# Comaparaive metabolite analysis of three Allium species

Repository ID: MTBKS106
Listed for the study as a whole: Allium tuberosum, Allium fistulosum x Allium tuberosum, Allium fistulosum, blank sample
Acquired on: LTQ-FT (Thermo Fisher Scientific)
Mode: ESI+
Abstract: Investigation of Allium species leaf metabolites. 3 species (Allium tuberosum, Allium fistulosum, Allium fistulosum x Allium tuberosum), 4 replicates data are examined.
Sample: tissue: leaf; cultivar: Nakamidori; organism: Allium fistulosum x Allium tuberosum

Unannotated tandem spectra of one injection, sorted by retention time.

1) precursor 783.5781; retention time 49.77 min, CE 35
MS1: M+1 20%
{"ions": [[411.815,11],[441.809,16],[502.298,100],[503.238,26],[520.308,84],[532.284,20],[599.224,11],[614.195,20],[656.054,15],[722.659,12],[741.718,12],[764.694,9],[767.867,14],[774.195,9]]}

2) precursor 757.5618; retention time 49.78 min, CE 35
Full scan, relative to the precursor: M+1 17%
{"ions": [[478.247,21],[496.481,67],[497.313,10],[500.577,100],[501.452,21],[518.260,19],[557.494,9],[587.630,9],[594.037,20],[616.050,15],[624.170,27],[697.826,10],[711.274,22],[725.230,11]]}

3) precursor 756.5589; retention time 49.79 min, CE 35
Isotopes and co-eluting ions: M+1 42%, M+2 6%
{"ions": [[403.325,30],[441.826,17],[478.548,51],[496.514,71],[500.361,100],[518.244,16],[522.329,25],[561.380,29],[575.756,29],[711.423,34],[712.239,20],[719.443,17],[720.590,19],[739.720,18]]}

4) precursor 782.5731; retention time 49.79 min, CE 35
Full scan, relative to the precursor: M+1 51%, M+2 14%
{"ions": [[321.064,7],[339.309,11],[459.886,7],[502.270,100],[520.255,38],[521.103,14],[544.441,5],[553.874,32],[561.223,10],[637.421,6],[641.935,10],[722.841,17],[735.400,26],[766.517,9]]}

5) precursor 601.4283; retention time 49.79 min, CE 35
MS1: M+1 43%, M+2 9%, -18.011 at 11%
{"ions": [[207.202,5],[208.973,7],[221.203,38],[287.315,8],[301.266,10],[377.308,5],[393.335,15],[421.403,6],[491.467,32],[508.415,9],[509.430,36],[565.351,12],[582.506,13],[583.369,100]]}

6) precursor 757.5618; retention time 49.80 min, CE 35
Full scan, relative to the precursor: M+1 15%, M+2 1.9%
{"ions": [[332.283,14],[353.298,12],[478.396,18],[496.376,19],[500.337,100],[501.258,21],[502.548,11],[518.926,17],[595.555,20],[606.969,14],[638.183,8],[713.983,11],[725.445,12],[738.686,9]]}

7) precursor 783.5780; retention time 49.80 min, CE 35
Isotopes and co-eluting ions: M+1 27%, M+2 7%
{"ions": [[315.197,4],[342.999,9],[472.104,7],[502.393,100],[503.502,13],[518.070,5],[520.198,31],[521.338,7],[526.219,7],[538.698,10],[680.187,9],[723.080,8],[739.414,4],[747.592,5]]}

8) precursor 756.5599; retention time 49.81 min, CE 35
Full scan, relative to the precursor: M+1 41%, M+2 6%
{"ions": [[387.244,9],[404.702,13],[478.497,13],[496.129,21],[500.346,100],[533.316,10],[564.491,11],[573.285,12],[614.438,6],[615.578,4],[627.711,14],[646.856,19],[685.657,12],[712.536,9]]}

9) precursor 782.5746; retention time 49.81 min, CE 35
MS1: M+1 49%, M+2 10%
{"ions": [[355.342,11],[424.369,9],[502.497,100],[520.268,71],[553.730,24],[561.325,18],[598.316,9],[599.299,29],[610.241,8],[625.374,11],[658.610,13],[692.299,16],[722.231,25],[763.965,24]]}

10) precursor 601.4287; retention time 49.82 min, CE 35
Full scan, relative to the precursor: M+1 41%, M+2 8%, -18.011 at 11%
{"ions": [[207.239,8],[209.175,8],[221.118,44],[247.139,5],[287.312,8],[301.309,13],[375.319,6],[393.263,18],[491.377,45],[508.719,15],[509.502,47],[565.423,16],[582.802,40],[583.472,100]]}

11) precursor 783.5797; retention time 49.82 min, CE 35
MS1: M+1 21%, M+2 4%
{"ions": [[502.334,100],[503.212,19],[504.876,6],[520.305,51],[521.316,8],[543.438,11],[559.588,9],[623.620,7],[627.343,22],[635.220,10],[655.416,8],[739.503,9],[766.158,8],[766.942,7]]}

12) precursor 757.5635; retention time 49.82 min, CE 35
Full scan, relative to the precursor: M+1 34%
{"ions": [[432.422,15],[478.495,75],[479.270,18],[496.320,66],[497.250,20],[500.418,100],[501.341,8],[502.192,18],[539.667,9],[573.350,15],[590.916,13],[643.198,11],[739.606,11],[742.092,13]]}

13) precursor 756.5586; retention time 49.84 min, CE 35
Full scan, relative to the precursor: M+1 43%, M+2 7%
{"ions": [[367.006,8],[478.293,10],[496.423,100],[499.974,32],[500.599,16],[573.460,19],[609.421,10],[627.084,17],[709.630,8],[712.093,25],[719.993,12],[734.949,8],[739.319,10],[740.897,7]]}

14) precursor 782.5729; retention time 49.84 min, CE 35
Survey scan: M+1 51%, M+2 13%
{"ions": [[419.370,13],[478.522,14],[502.271,100],[520.143,56],[553.742,15],[555.064,11],[598.504,13],[599.613,15],[641.022,13],[652.305,20],[712.872,15],[722.242,49],[751.209,18],[758.301,12]]}

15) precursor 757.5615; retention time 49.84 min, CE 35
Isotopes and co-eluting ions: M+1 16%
{"ions": [[478.390,22],[479.459,17],[496.197,41],[500.343,100],[501.467,25],[502.365,33],[519.352,11],[595.351,12],[606.880,23],[615.587,14],[616.825,12],[683.106,15],[732.938,14],[739.231,17]]}

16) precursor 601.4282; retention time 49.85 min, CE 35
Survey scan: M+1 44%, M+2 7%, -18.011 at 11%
{"ions": [[203.173,6],[221.214,33],[235.185,5],[247.263,5],[300.260,6],[301.243,10],[393.261,17],[425.355,5],[491.359,27],[508.557,8],[509.484,40],[565.369,14],[582.669,14],[583.403,100]]}

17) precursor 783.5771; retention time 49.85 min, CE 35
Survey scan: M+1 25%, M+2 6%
{"ions": [[502.370,100],[503.443,21],[520.255,41],[521.545,10],[535.032,9],[556.811,4],[562.739,19],[575.511,4],[599.230,4],[604.249,8],[642.468,4],[737.697,11],[755.588,12],[767.831,10]]}

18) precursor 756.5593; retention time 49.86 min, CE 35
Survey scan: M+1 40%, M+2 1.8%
{"ions": [[333.372,13],[419.171,22],[455.151,12],[476.327,18],[478.575,100],[496.238,30],[500.158,30],[500.774,30],[531.323,13],[573.509,38],[614.394,46],[625.634,20],[711.905,33],[736.986,15]]}

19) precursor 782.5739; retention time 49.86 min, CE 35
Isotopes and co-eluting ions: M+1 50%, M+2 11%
{"ions": [[405.448,18],[438.969,19],[458.334,19],[475.773,16],[500.315,9],[502.423,59],[520.339,100],[522.478,9],[575.807,5],[641.171,11],[694.570,7],[700.740,6],[723.329,4],[760.301,13]]}

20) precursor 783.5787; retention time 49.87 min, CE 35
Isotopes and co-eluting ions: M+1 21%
{"ions": [[359.331,9],[365.259,15],[493.098,8],[502.298,100],[503.214,10],[520.311,51],[521.366,19],[530.506,6],[561.000,7],[641.407,5],[723.570,23],[727.251,6],[759.664,22],[774.476,6]]}

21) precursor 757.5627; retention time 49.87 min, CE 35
{"ions": [[338.136,6],[400.442,6],[419.364,8],[496.367,64],[497.506,6],[500.447,100],[501.348,11],[518.393,12],[522.627,9],[541.666,8],[575.592,6],[617.340,14],[661.437,6],[712.833,7]]}

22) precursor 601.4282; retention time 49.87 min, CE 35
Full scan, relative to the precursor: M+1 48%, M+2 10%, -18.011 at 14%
{"ions": [[207.143,6],[209.145,5],[221.210,28],[222.184,5],[287.252,5],[301.273,8],[375.445,5],[392.417,5],[393.278,11],[491.390,20],[508.426,6],[509.439,30],[565.469,11],[583.283,100]]}

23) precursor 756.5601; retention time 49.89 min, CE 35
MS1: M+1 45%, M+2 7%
{"ions": [[348.234,14],[478.397,26],[496.341,100],[500.491,96],[531.240,13],[536.366,14],[573.440,24],[593.424,20],[605.724,11],[606.344,31],[721.009,11],[733.709,24],[734.568,20],[737.932,11]]}

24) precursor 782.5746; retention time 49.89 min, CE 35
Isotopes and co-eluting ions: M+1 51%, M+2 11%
{"ions": [[337.226,11],[491.336,22],[501.293,9],[502.294,100],[520.312,89],[520.963,9],[573.513,8],[576.362,12],[640.786,15],[644.512,8],[722.561,25],[746.145,11],[747.107,20],[763.420,11]]}

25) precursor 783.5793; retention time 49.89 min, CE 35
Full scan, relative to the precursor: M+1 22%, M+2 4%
{"ions": [[500.246,10],[502.327,100],[503.228,14],[520.239,35],[560.346,8],[599.650,20],[610.385,5],[626.588,8],[632.383,8],[709.120,11],[723.429,17],[737.752,7],[753.142,5],[754.412,5]]}

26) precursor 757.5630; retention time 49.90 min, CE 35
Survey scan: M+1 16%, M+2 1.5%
{"ions": [[453.514,5],[478.224,47],[479.364,12],[496.353,100],[497.214,8],[500.413,44],[501.675,15],[558.290,6],[595.383,7],[615.445,14],[728.483,7],[739.319,7],[740.592,7],[741.513,6]]}

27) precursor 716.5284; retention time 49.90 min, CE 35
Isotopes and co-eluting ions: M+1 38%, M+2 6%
{"ions": [[429.059,2],[519.426,2],[575.401,100]]}

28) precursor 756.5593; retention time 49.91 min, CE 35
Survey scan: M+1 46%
{"ions": [[471.271,25],[478.333,73],[479.145,27],[496.525,75],[500.076,63],[500.695,100],[502.463,20],[530.571,17],[551.477,22],[594.192,88],[657.065,18],[710.880,29],[713.380,39],[718.232,51]]}

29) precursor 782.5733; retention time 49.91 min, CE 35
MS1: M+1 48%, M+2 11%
{"ions": [[426.198,20],[435.191,21],[485.376,16],[502.479,100],[520.184,63],[554.465,19],[599.570,22],[641.977,12],[691.416,43],[722.585,42],[736.863,13],[745.173,49],[762.021,17],[764.361,14]]}

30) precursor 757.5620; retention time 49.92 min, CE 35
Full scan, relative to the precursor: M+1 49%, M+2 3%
{"ions": [[375.317,11],[441.129,14],[478.398,38],[496.380,100],[497.267,48],[500.427,60],[501.267,8],[502.365,9],[573.195,8],[593.405,28],[594.959,10],[636.824,9],[714.845,11],[738.924,18]]}

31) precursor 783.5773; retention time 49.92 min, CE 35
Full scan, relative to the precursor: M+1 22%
{"ions": [[292.197,7],[369.233,4],[418.062,7],[500.316,7],[502.338,100],[503.225,22],[520.292,35],[553.633,6],[598.989,6],[722.464,4],[723.268,9],[747.667,4],[764.168,9],[765.671,15]]}

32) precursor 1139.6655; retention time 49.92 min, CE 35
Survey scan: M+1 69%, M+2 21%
{"ions": [[1010.542,5],[1053.695,4],[1081.583,100],[1082.704,8],[1111.640,2],[1121.606,38],[1122.621,4]]}

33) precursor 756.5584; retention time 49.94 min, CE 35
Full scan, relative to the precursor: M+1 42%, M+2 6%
{"ions": [[235.044,6],[352.878,9],[443.959,5],[478.570,43],[496.383,43],[500.390,100],[504.169,5],[516.334,8],[570.802,6],[575.580,6],[594.344,38],[605.749,8],[698.290,12],[709.443,19]]}

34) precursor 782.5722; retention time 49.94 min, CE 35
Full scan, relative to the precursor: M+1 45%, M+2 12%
{"ions": [[478.165,11],[480.372,5],[502.461,100],[520.379,33],[534.475,5],[573.476,5],[599.573,13],[639.964,10],[654.709,9],[722.501,38],[724.724,7],[745.953,11],[756.970,5],[759.104,6]]}

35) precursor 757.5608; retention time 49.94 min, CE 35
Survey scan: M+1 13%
{"ions": [[441.321,17],[459.223,11],[477.851,30],[479.176,21],[496.293,100],[497.450,15],[500.436,45],[501.311,8],[553.337,9],[650.005,7],[709.861,8],[711.529,8],[721.711,8],[739.216,54]]}

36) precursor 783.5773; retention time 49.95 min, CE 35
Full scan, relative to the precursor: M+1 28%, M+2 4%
{"ions": [[441.943,8],[443.381,23],[475.301,9],[500.344,16],[502.455,100],[503.327,48],[520.418,98],[627.361,10],[704.539,8],[717.123,9],[723.485,8],[748.543,12],[761.913,8],[764.713,8]]}

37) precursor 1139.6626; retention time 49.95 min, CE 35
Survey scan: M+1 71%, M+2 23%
{"ions": [[1010.589,5],[1053.638,3],[1081.620,100],[1082.695,10],[1111.510,3],[1121.614,40],[1122.718,4]]}

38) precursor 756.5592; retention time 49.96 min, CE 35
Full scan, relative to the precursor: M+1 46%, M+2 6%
{"ions": [[478.495,61],[496.270,59],[500.364,100],[518.161,13],[531.360,11],[533.252,15],[534.351,45],[543.337,12],[572.586,13],[573.447,16],[577.294,13],[594.285,92],[606.090,16],[707.671,13]]}

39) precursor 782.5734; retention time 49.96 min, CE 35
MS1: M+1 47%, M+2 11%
{"ions": [[434.050,8],[492.945,12],[494.680,11],[502.391,100],[520.376,25],[571.617,15],[574.834,19],[582.783,11],[599.555,8],[630.568,11],[637.973,9],[693.317,14],[724.865,9],[762.949,11]]}

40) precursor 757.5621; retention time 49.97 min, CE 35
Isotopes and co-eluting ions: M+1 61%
{"ions": [[335.371,10],[478.213,28],[493.988,8],[496.202,89],[497.290,26],[500.458,100],[501.418,10],[535.100,20],[573.438,34],[595.403,22],[614.090,13],[669.300,11],[713.206,14],[739.068,17]]}

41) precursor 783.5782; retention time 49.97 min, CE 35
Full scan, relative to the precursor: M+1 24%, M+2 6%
{"ions": [[433.352,7],[500.488,9],[502.365,100],[503.716,22],[509.972,7],[520.283,76],[521.207,6],[538.817,8],[545.213,11],[568.378,7],[725.542,14],[746.796,11],[751.840,7],[767.997,18]]}

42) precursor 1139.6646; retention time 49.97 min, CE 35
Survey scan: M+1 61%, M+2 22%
{"ions": [[1010.581,4],[1053.655,2],[1081.569,100],[1082.617,12],[1111.592,3],[1121.550,38],[1122.656,4]]}

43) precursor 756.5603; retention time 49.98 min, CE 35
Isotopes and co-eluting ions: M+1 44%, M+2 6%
{"ions": [[441.016,16],[478.389,20],[496.389,58],[500.319,68],[502.335,29],[593.343,36],[594.370,100],[608.191,12],[615.591,33],[653.403,14],[711.559,39],[712.362,15],[721.339,12],[734.570,13]]}

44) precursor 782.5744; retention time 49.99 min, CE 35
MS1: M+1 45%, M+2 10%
{"ions": [[433.352,18],[446.087,13],[500.351,9],[502.342,100],[520.225,40],[578.227,21],[635.562,11],[641.567,20],[695.903,16],[709.711,9],[716.741,9],[723.517,9],[727.318,11],[755.090,10]]}

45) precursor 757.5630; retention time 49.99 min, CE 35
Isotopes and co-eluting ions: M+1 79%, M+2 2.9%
{"ions": [[278.261,19],[478.489,29],[496.346,100],[497.334,12],[500.432,92],[501.445,32],[535.305,15],[593.365,13],[594.453,41],[595.519,53],[607.302,18],[651.233,13],[738.199,13],[739.320,15]]}

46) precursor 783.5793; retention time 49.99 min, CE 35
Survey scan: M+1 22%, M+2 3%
{"ions": [[332.071,6],[432.845,7],[502.371,100],[503.472,9],[520.316,35],[521.364,19],[599.365,9],[641.327,10],[642.385,9],[648.479,14],[723.443,11],[743.230,6],[764.528,26],[766.465,8]]}

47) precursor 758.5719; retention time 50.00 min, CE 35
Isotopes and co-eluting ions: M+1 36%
{"ions": [[340.980,25],[496.365,82],[501.385,45],[502.370,100],[520.432,19],[537.102,26],[553.388,25],[575.411,24],[585.242,20],[617.798,36],[714.353,21],[718.364,22],[740.445,18],[742.192,36]]}

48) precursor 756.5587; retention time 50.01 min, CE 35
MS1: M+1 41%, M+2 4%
{"ions": [[478.451,24],[495.897,25],[500.413,32],[518.529,12],[534.382,32],[573.243,14],[575.011,16],[593.208,45],[594.330,100],[711.546,14],[724.329,14],[727.019,21],[736.395,17],[740.015,33]]}

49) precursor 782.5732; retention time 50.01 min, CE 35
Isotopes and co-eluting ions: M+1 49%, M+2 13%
{"ions": [[299.988,25],[491.742,32],[502.360,100],[507.005,35],[520.344,43],[539.672,21],[553.902,42],[570.772,18],[599.572,17],[641.651,29],[722.434,42],[723.183,23],[743.915,34],[746.347,23]]}

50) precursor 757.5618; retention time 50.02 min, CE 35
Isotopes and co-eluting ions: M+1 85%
{"ions": [[373.156,20],[476.540,32],[478.309,28],[496.522,75],[497.430,66],[500.357,82],[533.410,25],[575.299,21],[593.357,28],[594.321,68],[595.334,100],[599.155,21],[711.478,21],[712.323,52]]}

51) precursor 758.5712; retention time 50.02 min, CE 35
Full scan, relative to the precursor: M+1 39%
{"ions": [[236.775,13],[415.268,16],[478.536,25],[496.279,30],[502.169,100],[550.556,14],[553.476,44],[575.492,27],[617.592,27],[625.029,12],[629.901,11],[734.385,11],[736.700,13],[740.759,29]]}

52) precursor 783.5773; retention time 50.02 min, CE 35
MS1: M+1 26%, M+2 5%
{"ions": [[424.679,17],[444.212,11],[478.327,19],[492.506,14],[502.393,100],[503.383,27],[520.321,72],[561.222,19],[575.278,18],[599.472,9],[600.483,13],[642.312,19],[674.548,14],[688.042,12]]}

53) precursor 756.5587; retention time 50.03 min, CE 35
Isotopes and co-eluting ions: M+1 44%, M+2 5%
{"ions": [[478.446,13],[496.375,40],[500.299,37],[507.456,10],[518.157,10],[534.458,25],[542.589,9],[575.614,12],[593.751,100],[594.512,39],[595.516,17],[615.413,19],[634.319,14],[734.961,9]]}

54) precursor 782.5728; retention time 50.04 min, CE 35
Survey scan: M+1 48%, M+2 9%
{"ions": [[221.103,8],[341.340,8],[357.017,11],[475.324,9],[502.404,100],[520.183,51],[553.755,11],[559.436,8],[564.236,10],[599.577,11],[642.992,10],[722.430,16],[723.999,11],[765.241,7]]}

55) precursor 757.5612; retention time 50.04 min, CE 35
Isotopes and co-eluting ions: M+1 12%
{"ions": [[478.402,74],[479.529,25],[496.426,81],[497.501,32],[500.401,67],[501.303,17],[534.659,24],[573.137,26],[594.461,100],[595.359,47],[688.539,18],[695.452,24],[711.647,32],[715.227,17]]}

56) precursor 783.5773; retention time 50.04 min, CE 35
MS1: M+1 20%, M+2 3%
{"ions": [[395.356,5],[415.221,4],[437.483,6],[502.460,100],[503.392,20],[520.379,40],[521.370,12],[555.164,4],[599.398,5],[654.739,6],[662.109,5],[694.319,4],[709.793,4],[722.701,6]]}

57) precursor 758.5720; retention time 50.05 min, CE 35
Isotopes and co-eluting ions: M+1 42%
{"ions": [[478.356,23],[494.502,27],[496.326,46],[501.440,47],[502.461,50],[553.696,27],[558.323,32],[575.301,54],[584.782,26],[591.304,25],[716.593,27],[734.423,34],[740.148,100],[742.128,28]]}

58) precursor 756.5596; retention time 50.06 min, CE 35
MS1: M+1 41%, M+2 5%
{"ions": [[317.263,5],[478.382,7],[496.582,27],[500.442,18],[534.371,24],[535.382,5],[545.296,10],[575.571,11],[594.349,100],[657.694,6],[712.622,7],[734.270,12],[735.223,11],[738.639,7]]}

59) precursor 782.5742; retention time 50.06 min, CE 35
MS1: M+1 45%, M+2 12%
{"ions": [[258.211,12],[400.456,15],[502.398,100],[520.394,72],[539.384,12],[571.322,11],[583.674,16],[598.442,19],[599.389,14],[601.152,10],[641.442,19],[722.477,12],[723.548,9],[763.606,25]]}

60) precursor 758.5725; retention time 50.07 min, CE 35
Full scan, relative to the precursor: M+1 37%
{"ions": [[426.915,39],[450.523,58],[478.440,64],[496.398,29],[497.219,100],[502.332,48],[520.311,22],[543.521,22],[553.860,69],[608.443,41],[617.059,52],[641.076,24],[694.442,45],[742.038,22]]}
